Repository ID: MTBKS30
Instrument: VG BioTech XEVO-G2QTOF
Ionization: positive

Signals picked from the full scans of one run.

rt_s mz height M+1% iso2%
217 369.124 1.7e2 - -
217 160.098 1.6e2 - -
217 369.135 1.5e2 - -
217 504.188 4.1e2 - -
217 130.965 3.0e2 - -
217 186.957 2.8e2 - -
217 173.060 2.7e2 - -
217 611.187 2.6e2 - -
217 133.103 2.5e2 - -
217 191.139 2.4e2 - -
217 629.194 2.1e2 - -
217 513.216 1.9e2 - -
217 739.215 1.5e2 - -
217 167.107 1.5e2 - -
217 130.006 1.3e2 - -
218 224.161 4.8e2 - -
218 224.170 2.3e2 - -
219 1160.401 5.0e2 - -
219 725.251 2.5e2 - -
219 650.215 2.4e2 - -
219 169.976 1.7e2 - -
219 141.957 1.4e2 - -
219 158.001 4.0e2 - -
219 648.219 1.9e2 - -
219 165.125 1.4e2 - -
219 826.800 1.3e2 - -
220 391.077 5.5e2 - -
220 110.019 4.5e2 - -
220 604.262 2.9e2 - -
220 707.190 2.6e2 - -
220 191.143 2.1e2 - -
220 652.242 5.6e2 30 -
220 207.067 4.3e2 - -
220 637.260 3.2e2 66 -
220 604.231 2.3e2 - -
220 649.213 2.2e2 - -
220 373.074 2.0e2 - -
220 143.039 1.7e2 - -
220 343.134 1.5e2 - -
220 515.123 1.5e2 - -
222 145.029 2.4e2 - -
222 183.098 1.3e2 - -
222 139.108 1.3e2 - -
223 625.159 4.3e2 - -
223 625.294 3.7e2 - -
223 606.264 3.7e2 - -
223 111.019 3.2e2 - -
223 735.314 2.0e2 - -
223 652.227 1.8e2 - -
223 360.169 1.8e2 - -
223 161.096 1.8e2 - -
223 169.120 1.6e2 - -
223 189.121 1.3e2 - -
223 171.991 1.2e2 - -
223 650.231 3.8e2 - -
223 638.255 3.0e2 - -
223 357.153 2.3e2 - -
223 607.283 1.8e2 - -
224 164.037 2.8e2 - -
224 387.200 2.6e2 - -
224 643.166 1.8e2 - -
224 189.130 1.8e2 - -
224 853.291 1.4e2 - -
225 251.133 3.3e2 - -
225 549.260 2.3e2 - -
225 933.258 2.3e2 - -
225 689.169 1.4e2 - -
225 195.137 1.8e2 - -
225 1161.407 1.3e2 - -
225 651.238 1.3e2 - -
227 339.111 5.4e2 - -
227 706.236 5.0e2 46 -
227 197.117 3.7e2 - -
227 887.350 2.1e2 - -
227 1062.434 1.5e2 - -
230 137.097 2.8e2 - -
230 387.146 1.5e2 - -
230 638.236 1.5e2 - -
231 209.157 3.9e2 - -
231 604.271 3.7e2 - -
231 996.401 1.3e2 - -
233 604.261 5.2e2 - -
233 130.009 1.6e2 - -
237 158.004 3.8e2 - -
237 625.290 3.7e2 - -
237 182.982 1.9e2 - -
237 171.994 1.2e2 - -
238 579.195 2.8e2 - -
238 836.299 2.1e2 - -
238 435.166 1.8e2 - -
238 594.286 1.8e2 - -
238 183.102 1.4e2 - -
239 576.262 5.3e2 - -
239 837.295 2.6e2 - -
239 130.967 2.5e2 - -
241 417.159 4.7e2 - -
241 186.952 2.8e2 - -
241 141.956 1.6e2 - -
242 511.080 3.2e2 - -
242 135.114 2.0e2 - -
243 573.263 5.2e2 - -
243 371.206 5.0e2 - -
243 573.286 4.2e2 - -
243 227.166 3.1e2 - -
243 251.139 2.2e2 - -
245 137.095 3.2e2 - -
245 517.193 3.1e2 54 -
245 227.160 2.4e2 - -
247 822.292 2.2e2 - -
248 173.134 2.6e2 - -
248 181.124 1.7e2 - -
249 110.019 3.4e2 - -
249 182.192 3.4e2 - -
249 186.955 2.7e2 - -
249 678.264 1.8e2 - -
249 822.321 1.4e2 - -
250 646.272 4.9e2 - -
250 701.145 4.4e2 - -
250 663.279 2.7e2 - -
250 625.177 3.8e2 - -
250 315.135 3.1e2 - -
250 182.187 2.6e2 - -
250 205.121 2.1e2 - -
250 613.201 1.4e2 - -
250 644.182 1.4e2 - -
251 576.269 5.7e2 - -
251 565.209 2.0e2 - -
251 374.197 1.6e2 - -
251 158.009 1.4e2 - -
251 208.145 1.3e2 - -
253 251.130 2.1e2 - -
253 130.007 2.1e2 - -
253 577.262 2.0e2 - -
253 163.112 1.6e2 - -
254 207.138 4.4e2 - -
254 651.242 3.1e2 - -
254 583.211 2.3e2 - -
254 775.271 2.3e2 - -
254 503.257 1.5e2 - -
254 154.991 1.3e2 - -
255 295.094 3.7e2 - -
255 653.260 3.0e2 - -
255 186.958 2.1e2 - -
255 543.186 1.8e2 - -
255 610.191 1.7e2 - -
256 648.194 5.3e2 - -
256 355.101 2.9e2 - -
256 547.225 2.4e2 - -
256 664.278 2.0e2 - -
256 563.188 1.6e2 - -
256 225.152 1.4e2 - -
257 618.253 4.6e2 - -
257 707.243 3.7e2 - -
257 515.231 3.5e2 - -
257 233.116 3.3e2 - -
257 465.187 2.3e2 - -
257 606.266 2.1e2 - -
258 303.130 3.7e2 - -
258 665.218 2.7e2 - -
258 520.197 2.0e2 - -
258 669.259 1.3e2 - -
260 651.255 4.6e2 - -
260 416.258 3.8e2 - -
260 130.964 2.6e2 - -
260 529.214 2.0e2 - -
260 127.039 1.4e2 - -
261 515.221 3.9e2 - -
261 192.146 3.9e2 - -
261 852.300 3.0e2 - -
261 649.203 2.7e2 - -
261 545.187 2.0e2 - -
261 141.091 1.8e2 - -
261 225.147 1.8e2 - -
261 153.126 1.4e2 - -
263 775.280 4.9e2 71 -
263 417.152 2.9e2 - -
263 110.021 2.6e2 - -
263 143.038 1.4e2 - -
264 405.127 4.7e2 - -
264 314.140 4.4e2 - -
264 776.294 2.7e2 - -
264 646.189 2.7e2 - -
264 622.273 2.0e2 - -
264 437.235 1.5e2 - -
264 496.297 1.4e2 - -
264 163.039 5.7e2 - -
264 375.234 2.6e2 - -
264 583.220 2.5e2 - -
264 179.107 1.5e2 - -
265 560.272 5.6e2 - -
265 836.297 2.9e2 - -
265 793.303 1.9e2 - -
265 130.010 1.8e2 - -
265 852.271 1.3e2 - -
265 237.182 1.2e2 - -
266 663.268 3.5e2 - -
266 499.201 3.5e2 - -
270 708.252 3.0e2 - -
270 660.224 3.0e2 - -
270 627.174 2.7e2 - -
270 589.255 2.6e2 - -
271 545.213 4.6e2 - -
271 607.140 3.5e2 - -
271 135.082 2.2e2 - -
271 121.101 1.7e2 - -
271 424.117 1.5e2 - -
271 184.984 1.5e2 - -
273 648.282 5.3e2 - -
273 646.277 4.9e2 - -
273 111.019 3.1e2 - -
273 653.243 2.8e2 - -
273 1064.451 2.0e2 - -
273 661.266 1.3e2 - -
277 158.003 4.1e2 - -
277 127.039 2.3e2 - -
277 586.246 1.5e2 - -
277 217.157 1.4e2 - -
277 182.985 1.3e2 - -
277 660.257 3.3e2 - -
278 231.048 2.8e2 - -
278 355.107 1.5e2 - -
278 209.116 1.5e2 - -
278 593.157 1.4e2 - -
279 837.293 4.2e2 - -
279 465.189 3.2e2 - -
279 119.087 2.7e2 - -
279 495.198 2.6e2 - -
279 112.017 2.0e2 - -
280 765.295 2.9e2 - -
280 529.204 2.6e2 - -
280 135.116 1.4e2 - -
283 646.173 5.5e2 - -
283 450.106 5.1e2 - -
283 646.277 4.8e2 - -
283 646.194 4.4e2 - -
283 547.213 4.2e2 - -
283 625.148 3.6e2 - -
283 563.208 3.6e2 - -
283 1290.351 2.4e2 - -
283 631.268 2.1e2 - -
283 501.195 1.9e2 - -
283 806.319 1.8e2 - -
283 225.150 1.3e2 - -
283 147.931 1.3e2 - -
284 818.283 3.6e2 - -
284 787.299 3.2e2 - -
284 201.165 3.1e2 - -
284 694.236 2.5e2 - -
284 691.249 1.4e2 - -
286 603.251 4.8e2 - -
286 661.240 4.7e2 - -
286 195.136 1.9e2 - -
286 588.274 1.6e2 - -
287 1341.868 5.4e2 - -
287 433.117 4.1e2 - -
287 1293.370 3.6e2 - -
287 605.254 3.4e2 - -
287 89.505 1.2e2 - -
288 1309.472 3.3e2 - -
288 1312.465 2.5e2 - -
288 653.208 1.7e2 - -
291 837.271 2.6e2 - -
291 649.287 2.3e2 - -
292 495.160 4.7e2 - -
292 553.241 3.1e2 - -
294 122.027 3.0e2 - -
294 1278.394 2.4e2 - -
295 1276.377 5.7e2 - -
295 641.244 1.7e2 - -
295 181.124 1.5e2 - -
297 591.160 4.4e2 - -
297 173.131 2.6e2 - -
297 660.243 2.0e2 - -
297 193.155 1.9e2 - -
297 153.126 1.8e2 - -
297 207.065 1.6e2 - -
300 1071.384 5.2e2 - -
300 417.149 3.8e2 - -
300 161.132 2.2e2 - -
300 177.053 2.0e2 - -
300 583.203 1.7e2 - -
301 175.148 5.5e2 - -
301 568.216 3.4e2 - -
301 646.268 3.0e2 - -
301 123.115 2.2e2 - -
301 121.100 2.1e2 - -
301 149.132 1.9e2 - -
301 233.152 1.8e2 - -
301 439.248 1.8e2 - -
301 659.374 1.3e2 - -
303 464.182 2.9e2 - -
303 159.117 2.8e2 - -
303 540.216 2.5e2 - -
303 515.225 2.2e2 - -
303 225.145 1.8e2 - -
303 164.036 1.7e2 - -
303 337.235 1.3e2 - -
304 586.266 3.1e2 - -
304 1233.293 2.6e2 - -
307 463.183 5.3e2 - -
307 485.250 4.7e2 - -
307 467.232 3.5e2 - -
307 249.148 3.1e2 - -
307 1140.375 2.9e2 - -
307 551.289 1.4e2 - -
309 307.265 3.8e2 - -
309 525.160 3.7e2 - -
309 670.214 2.8e2 - -
309 445.160 1.3e2 - -
309 325.272 1.3e2 - -
310 663.119 5.3e2 - -
310 554.230 2.3e2 - -
310 610.260 1.4e2 - -
312 323.258 2.4e2 - -
312 417.155 2.4e2 - -
312 497.239 2.2e2 - -
312 644.241 2.0e2 - -
312 662.257 1.9e2 - -
312 235.173 1.9e2 - -
312 251.200 1.3e2 - -
315 135.115 3.7e2 - -
315 449.199 3.5e2 - -
315 107.084 3.2e2 - -
315 647.272 2.2e2 - -
315 1039.406 1.8e2 - -
316 644.201 3.6e2 - -
316 1139.393 3.2e2 - -
316 225.149 1.8e2 - -
316 233.155 1.7e2 - -
317 515.232 4.7e2 - -
317 514.216 3.1e2 - -
317 1037.353 2.3e2 - -
317 467.244 2.0e2 - -
317 463.213 1.9e2 - -
317 195.137 1.5e2 - -
317 439.252 1.5e2 - -
317 516.228 1.3e2 - -
317 1167.379 1.2e2 - -
319 548.203 2.7e2 - -
319 1156.342 2.3e2 - -
319 1253.311 1.9e2 - -
322 613.269 3.7e2 - -
322 175.149 3.6e2 - -
322 299.205 3.0e2 - -
322 147.117 2.7e2 - -
322 1291.373 2.0e2 - -
322 135.119 1.9e2 - -
322 321.240 1.9e2 - -
322 431.223 1.9e2 - -
322 614.290 1.8e2 - -
322 305.248 1.6e2 - -
322 311.239 1.5e2 - -
324 1133.318 4.4e2 - -
324 465.228 4.3e2 - -
324 1072.412 3.2e2 - -
324 1036.368 2.5e2 - -
324 175.144 2.4e2 - -
324 1134.307 2.3e2 - -
324 185.157 1.9e2 - -
324 1231.300 1.5e2 - -
325 692.232 5.1e2 - -
325 580.204 3.5e2 - -
325 317.208 2.9e2 - -
325 209.150 2.4e2 - -
325 1292.348 1.9e2 - -
325 1133.356 1.8e2 - -
325 155.103 1.4e2 - -
327 530.188 4.3e2 - -
327 1290.314 2.2e2 112 -
327 570.225 2.2e2 - -
327 1073.395 1.9e2 - -
327 449.231 1.6e2 - -
330 466.258 5.6e2 - -
330 295.103 4.1e2 - -
330 127.039 2.7e2 - -
330 499.235 1.8e2 - -
330 355.108 1.8e2 - -
330 121.101 1.8e2 - -
330 151.108 1.3e2 - -
331 621.218 4.2e2 - -
331 628.174 3.7e2 - -
331 563.199 3.3e2 - -
331 235.166 1.8e2 - -
333 763.138 3.4e2 - -
333 221.190 2.3e2 - -
333 191.142 1.8e2 - -
333 639.222 1.7e2 - -
334 158.005 3.1e2 - -
334 231.047 1.7e2 - -
337 1295.498 4.8e2 - -
337 1295.165 4.7e2 - -
337 673.202 3.8e2 - -
337 632.295 2.6e2 - -
337 449.107 1.7e2 - -
337 171.148 1.6e2 - -
337 1295.813 1.6e2 - -
337 765.141 1.4e2 - -
337 110.019 2.6e2 - -
337 628.254 2.0e2 - -
337 112.018 1.7e2 - -
